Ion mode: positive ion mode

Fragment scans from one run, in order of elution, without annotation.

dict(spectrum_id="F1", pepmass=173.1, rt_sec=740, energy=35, masses=np.array([109.1,117.1,127.2,129.2,130.2,131.4,132.1,145.2,155.2,156.1,163.7]), heights=np.array([4,2,4,3,4,8,26,6,17,100,4]))

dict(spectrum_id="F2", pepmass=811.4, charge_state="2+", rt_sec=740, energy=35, masses=np.array([308.1,666.2,667.0,680.1,681.0,722.7,723.5,727.5,728.6,736.1,736.7,737.5,788.3,789.0,793.6,794.5,801.8,802.4,994.5,995.5,1065.4,1066.4,1164.6,1165.5,1166.5,1221.6,1222.6,1223.6]), heights=np.array([3,12,5,50,13,12,5,5,4,3,100,27,20,8,8,2,2,3,4,3,5,7,12,14,6,5,8,2]))

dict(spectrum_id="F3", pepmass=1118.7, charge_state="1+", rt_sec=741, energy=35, masses=np.array([1048.0,1060.7]), heights=np.array([78,100]))

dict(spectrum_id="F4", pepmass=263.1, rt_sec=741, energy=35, masses=np.array([86.1,132.1,217.0,245.1]), heights=np.array([8,100,3,3]))

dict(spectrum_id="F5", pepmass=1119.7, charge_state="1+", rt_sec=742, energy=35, masses=np.array([615.0,666.5,718.5,948.6]), heights=np.array([94,25,100,47]))

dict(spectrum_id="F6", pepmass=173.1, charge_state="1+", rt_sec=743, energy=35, masses=np.array([109.2,117.2,127.1,130.2,131.1,132.0,145.1,149.9,155.1,156.1,163.5,164.3]), heights=np.array([2,5,2,3,4,37,10,2,17,100,2,3]))

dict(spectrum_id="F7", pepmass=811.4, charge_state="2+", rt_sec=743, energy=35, masses=np.array([666.2,667.1,679.8,680.5,681.4,722.8,723.5,727.8,728.6,736.8,737.6,787.9,788.6,793.6,794.6,802.1,994.4,995.4,1065.5,1066.4,1067.6,1164.6,1165.5,1166.6,1221.5,1222.5,1223.5]), heights=np.array([12,4,15,41,3,12,3,6,3,100,21,3,21,11,3,4,3,3,4,6,2,11,19,5,5,6,3]))

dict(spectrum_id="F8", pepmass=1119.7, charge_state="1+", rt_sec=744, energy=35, masses=np.array([928.7]), heights=np.array([100]))

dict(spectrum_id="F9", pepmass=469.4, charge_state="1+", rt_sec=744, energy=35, masses=np.array([173.2,176.2,184.2,220.1,279.1,297.7,301.3,331.0,337.8,340.1,342.9,350.9,369.2,377.1,379.0,389.0,394.2,397.8,403.4,405.1,411.8,423.1,424.1,433.0,441.6,442.8,451.1,461.2]), heights=np.array([37,14,16,44,14,12,23,14,72,34,29,61,17,36,62,15,26,65,31,34,51,36,31,18,18,11,100,18]))

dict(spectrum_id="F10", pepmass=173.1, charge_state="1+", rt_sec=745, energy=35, masses=np.array([117.1,127.1,130.2,131.5,132.1,145.2,150.0,153.0,155.2,156.1,164.1]), heights=np.array([4,4,2,7,51,6,2,3,19,100,4]))

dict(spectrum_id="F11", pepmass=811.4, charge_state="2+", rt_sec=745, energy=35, masses=np.array([308.2,666.1,667.0,680.1,681.0,722.3,723.0,723.6,727.8,736.6,737.4,788.2,788.9,793.2,794.0,801.8,994.4,995.4,1065.5,1066.4,1164.5,1165.6,1166.6,1221.6,1222.6]), heights=np.array([2,14,3,53,12,4,8,4,4,100,21,19,4,7,5,4,4,2,7,6,13,14,3,7,5]))

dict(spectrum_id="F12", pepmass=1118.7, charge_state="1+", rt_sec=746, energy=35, masses=np.array([1008.7]), heights=np.array([100]))

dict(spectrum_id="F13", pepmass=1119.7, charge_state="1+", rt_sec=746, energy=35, masses=np.array([819.2,988.0]), heights=np.array([42,100]))

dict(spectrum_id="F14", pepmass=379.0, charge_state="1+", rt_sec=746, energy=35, masses=np.array([310.0,311.0]), heights=np.array([31,100]))

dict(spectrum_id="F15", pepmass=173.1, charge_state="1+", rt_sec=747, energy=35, masses=np.array([59.2,117.0,127.1,130.2,131.2,132.1,143.0,145.3,150.0,155.0,156.1,164.2]), heights=np.array([3,3,4,7,4,48,2,7,2,16,100,4]))

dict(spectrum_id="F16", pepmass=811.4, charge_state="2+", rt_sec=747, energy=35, masses=np.array([308.2,456.3,665.9,666.6,680.2,681.3,722.6,723.6,727.7,736.6,737.5,788.1,789.0,793.1,794.1,801.8,802.6,994.4,1065.5,1066.5,1164.4,1165.6,1166.6,1221.6,1222.6]), heights=np.array([3,2,5,8,54,3,11,3,4,100,18,19,3,7,5,7,2,3,8,4,15,11,4,6,4]))

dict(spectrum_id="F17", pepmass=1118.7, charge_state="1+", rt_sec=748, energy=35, masses=np.array([1040.5,1100.7]), heights=np.array([100,37]))

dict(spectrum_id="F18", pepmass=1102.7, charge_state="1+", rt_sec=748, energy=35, masses=np.array([339.3,357.5,391.2,485.3,486.2,487.3,504.2,537.3,598.3,607.2,608.4,632.3,647.3,648.3,665.3,666.3,834.2,860.1,891.4,892.4,893.5,971.4,989.5,1043.4,1044.4,1074.4,1083.5,1084.5]), heights=np.array([7,3,3,19,12,3,5,3,4,10,8,3,28,23,100,69,4,4,8,10,9,7,5,11,18,3,17,40]))

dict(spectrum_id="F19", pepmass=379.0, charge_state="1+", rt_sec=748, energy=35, masses=np.array([310.1,311.0]), heights=np.array([44,100]))

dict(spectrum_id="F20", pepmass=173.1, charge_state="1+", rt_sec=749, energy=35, masses=np.array([117.2,127.2,130.1,132.0,145.3,150.1,152.3,155.1,156.1]), heights=np.array([3,4,6,66,5,2,3,15,100]))

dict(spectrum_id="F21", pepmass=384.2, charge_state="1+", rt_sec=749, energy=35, masses=np.array([132.2,253.0]), heights=np.array([100,3]))

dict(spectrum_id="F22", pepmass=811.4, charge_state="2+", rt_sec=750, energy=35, masses=np.array([308.2,421.2,456.4,665.8,666.5,679.8,680.5,722.6,723.4,727.7,728.6,736.3,737.0,738.0,788.1,789.0,792.7,793.6,801.9,994.4,1065.6,1066.5,1164.5,1165.5,1166.6,1221.7,1222.6,1223.5]), heights=np.array([3,2,2,5,11,27,50,15,4,7,4,48,100,6,23,9,3,13,7,5,8,7,22,20,5,7,5,3]))

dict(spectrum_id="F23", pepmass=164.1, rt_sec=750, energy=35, masses=np.array([116.2,147.0]), heights=np.array([3,100]))

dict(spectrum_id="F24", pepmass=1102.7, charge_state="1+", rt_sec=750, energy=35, masses=np.array([339.3,372.2,485.3,486.3,504.3,514.1,607.2,608.3,632.4,647.3,648.4,665.2,666.4,745.3,746.4,834.8,874.6,891.2,892.3,893.3,970.4,971.5,988.4,1043.4,1044.4,1073.7,1083.5,1084.6]), heights=np.array([6,3,19,15,4,4,9,6,5,31,19,100,57,3,4,4,4,3,15,6,4,6,3,14,15,3,19,31]))

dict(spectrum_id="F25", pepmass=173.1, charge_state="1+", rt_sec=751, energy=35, masses=np.array([59.0,117.1,127.1,130.1,131.5,132.1,145.2,155.2,156.1]), heights=np.array([4,5,4,5,9,54,6,20,100]))

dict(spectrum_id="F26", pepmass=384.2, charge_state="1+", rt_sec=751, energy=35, masses=np.array([132.2,253.0]), heights=np.array([100,3]))

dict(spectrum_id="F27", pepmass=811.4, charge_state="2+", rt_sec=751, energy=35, masses=np.array([308.2,666.1,666.9,671.5,680.1,680.9,722.7,723.6,728.0,736.6,737.5,788.1,789.0,793.3,793.9,801.7,994.3,995.4,1065.4,1066.5,1164.5,1165.5,1166.6,1221.6,1222.6]), heights=np.array([3,12,2,2,50,9,12,3,7,100,19,17,5,5,5,5,4,3,6,6,14,15,4,6,7]))

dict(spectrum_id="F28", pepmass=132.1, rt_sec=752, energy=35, masses=np.array([86.1]), heights=np.array([100]))

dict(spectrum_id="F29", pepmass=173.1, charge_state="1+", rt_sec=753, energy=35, masses=np.array([117.2,127.2,132.0,145.2,150.0,152.5,155.1,156.2]), heights=np.array([5,4,56,5,3,4,16,100]))

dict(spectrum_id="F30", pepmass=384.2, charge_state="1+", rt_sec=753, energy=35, masses=np.array([132.1]), heights=np.array([100]))

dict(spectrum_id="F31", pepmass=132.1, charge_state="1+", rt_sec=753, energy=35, masses=np.array([86.2]), heights=np.array([100]))

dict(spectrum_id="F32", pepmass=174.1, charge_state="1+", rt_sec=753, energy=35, masses=np.array([60.5,74.1,101.9,109.9,112.2,114.2,118.2,128.1,130.0,132.2,133.2,142.1,145.0,146.1,153.4,154.1,156.2,157.2,159.2,160.2,162.6]), heights=np.array([2,2,2,3,4,34,17,15,7,20,13,10,7,24,48,100,63,72,7,5,25]))

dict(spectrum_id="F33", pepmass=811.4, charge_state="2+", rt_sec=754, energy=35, masses=np.array([308.2,456.2,666.1,666.9,680.1,681.0,722.7,723.5,727.6,736.6,737.5,780.3,788.1,789.0,793.3,794.1,801.9,994.3,995.4,1065.4,1066.5,1164.6,1165.5,1166.6,1221.6,1222.6,1223.5]), heights=np.array([4,2,12,3,50,9,11,3,3,100,22,2,18,7,8,5,6,3,3,6,4,14,12,3,6,6,3]))

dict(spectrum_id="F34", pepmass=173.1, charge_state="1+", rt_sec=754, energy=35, masses=np.array([59.1,117.2,130.1,132.0,145.2,150.0,155.1,156.2]), heights=np.array([3,3,4,71,4,4,17,100]))

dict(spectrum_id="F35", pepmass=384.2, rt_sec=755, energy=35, masses=np.array([132.2,253.0]), heights=np.array([100,2]))

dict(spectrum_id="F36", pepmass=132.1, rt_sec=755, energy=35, masses=np.array([86.1]), heights=np.array([100]))

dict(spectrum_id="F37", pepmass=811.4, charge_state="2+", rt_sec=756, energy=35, masses=np.array([308.2,456.3,665.8,666.5,680.1,680.9,722.7,723.6,727.6,728.5,736.6,737.5,787.8,788.5,793.2,793.9,801.8,994.4,1065.5,1066.4,1164.5,1165.6,1166.6,1221.5,1222.5]), heights=np.array([4,3,7,8,51,8,14,3,3,4,100,18,9,13,8,5,5,4,6,5,14,12,4,7,5]))

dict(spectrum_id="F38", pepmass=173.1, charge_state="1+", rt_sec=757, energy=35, masses=np.array([117.2,127.2,130.4,131.9,145.3,155.2,156.2,163.9]), heights=np.array([2,5,3,56,5,18,100,2]))

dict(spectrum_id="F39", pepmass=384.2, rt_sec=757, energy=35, masses=np.array([132.1,253.1]), heights=np.array([100,4]))

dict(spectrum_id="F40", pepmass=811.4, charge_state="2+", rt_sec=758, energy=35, masses=np.array([456.2,666.1,666.9,680.2,681.1,722.6,723.4,727.8,736.7,737.5,788.1,789.0,793.5,801.9,994.4,995.6,1065.5,1066.6,1164.6,1165.5,1166.6,1221.7,1222.7,1223.7]), heights=np.array([2,11,4,45,9,9,5,3,100,19,15,5,7,4,2,3,5,5,12,10,4,4,8,2]))

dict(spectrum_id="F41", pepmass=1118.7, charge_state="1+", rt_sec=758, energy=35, masses=np.array([520.5,1046.4,1100.6]), heights=np.array([60,100,30]))

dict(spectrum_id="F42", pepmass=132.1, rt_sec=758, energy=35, masses=np.array([86.1]), heights=np.array([100]))

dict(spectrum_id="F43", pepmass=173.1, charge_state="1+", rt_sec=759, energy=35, masses=np.array([59.2,117.2,127.0,131.1,132.1,145.2,153.0,155.3,156.1,164.2]), heights=np.array([3,4,3,2,41,8,3,22,100,3]))

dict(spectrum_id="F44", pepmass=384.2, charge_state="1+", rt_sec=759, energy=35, masses=np.array([132.1,252.9]), heights=np.array([100,4]))

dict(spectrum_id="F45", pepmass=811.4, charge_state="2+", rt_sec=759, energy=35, masses=np.array([456.3,666.1,667.0,671.5,679.9,680.5,681.5,722.7,723.5,727.6,728.3,736.6,737.4,738.2,788.1,789.0,793.0,793.7,801.8,994.5,995.5,1065.4,1066.4,1164.5,1165.6,1166.5,1221.6,1222.6]), heights=np.array([3,10,3,2,28,31,2,12,3,3,2,100,19,2,18,5,2,7,4,4,3,7,4,14,10,5,6,6]))

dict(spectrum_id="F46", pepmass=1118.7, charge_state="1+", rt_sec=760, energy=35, masses=np.array([1086.8]), heights=np.array([100]))

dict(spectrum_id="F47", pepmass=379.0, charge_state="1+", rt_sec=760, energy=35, masses=np.array([310.0,311.0]), heights=np.array([31,100]))

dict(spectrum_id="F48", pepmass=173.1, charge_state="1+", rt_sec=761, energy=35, masses=np.array([59.2,116.9,127.0,130.2,131.3,132.1,143.1,145.2,150.0,155.2,156.2,164.0]), heights=np.array([5,2,4,2,10,67,2,6,4,25,100,3]))

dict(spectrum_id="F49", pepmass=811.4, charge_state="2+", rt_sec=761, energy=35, masses=np.array([308.3,666.1,667.0,680.1,681.0,722.7,723.6,727.8,728.6,736.3,737.0,737.9,788.1,788.9,792.7,793.5,801.8,994.5,995.4,1065.5,1066.6,1067.5,1164.6,1165.5,1166.7,1221.6,1222.6,1223.6]), heights=np.array([4,16,3,71,15,19,5,5,4,67,100,6,26,8,4,12,10,5,4,10,7,3,22,17,5,8,8,3]))

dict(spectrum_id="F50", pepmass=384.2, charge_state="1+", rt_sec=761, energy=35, masses=np.array([132.2,252.9,315.8,366.0]), heights=np.array([100,4,4,8]))

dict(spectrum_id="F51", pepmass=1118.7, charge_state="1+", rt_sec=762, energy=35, masses=np.array([797.5,889.4]), heights=np.array([52,100]))
